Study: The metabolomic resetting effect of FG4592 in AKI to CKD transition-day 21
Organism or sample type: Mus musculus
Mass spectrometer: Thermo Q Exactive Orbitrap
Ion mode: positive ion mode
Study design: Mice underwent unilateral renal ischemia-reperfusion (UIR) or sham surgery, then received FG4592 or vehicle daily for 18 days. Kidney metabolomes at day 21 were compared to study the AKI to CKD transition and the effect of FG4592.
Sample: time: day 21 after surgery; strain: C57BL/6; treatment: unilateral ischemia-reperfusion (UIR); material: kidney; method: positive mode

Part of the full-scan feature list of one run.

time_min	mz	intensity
7.61	174.0	8.9e5
7.61	129.1	5.1e5
7.61	146.1	4.3e5
7.61	157.0	3.2e5
7.61	164.1	1.9e5
7.64	171.1	2.0e6
7.64	102.1	8.7e5
7.64	100.1	2.1e5
7.64	137.1	2.1e5
7.66	155.0	2.2e6
7.66	171.1	2.2e6
7.66	147.0	6.8e5
7.66	174.1	6.1e5
7.66	256.2	3.3e5
7.66	90.5	3.1e5
7.66	141.1	2.6e5
7.66	119.1	2.5e5
7.66	222.1	2.3e5
7.69	132.1	3.5e6
7.69	205.1	2.2e6
7.69	200.0	1.3e6
7.69	144.1	9.7e5
7.69	144.1	5.3e5
7.69	171.1	3.9e5
7.69	221.1	3.3e5
7.69	237.2	2.7e5
7.69	99.5	2.2e5
7.71	190.0	1.9e6
7.71	102.1	1.9e6
7.71	113.0	1.5e6
7.71	166.1	1.0e6
7.71	128.1	9.1e5
7.71	143.0	7.2e5
7.71	263.1	6.9e5
7.71	107.1	5.5e5
7.71	138.1	4.6e5
7.71	139.0	4.3e5
7.71	129.1	3.5e5
7.71	119.1	3.0e5
7.71	110.5	2.8e5
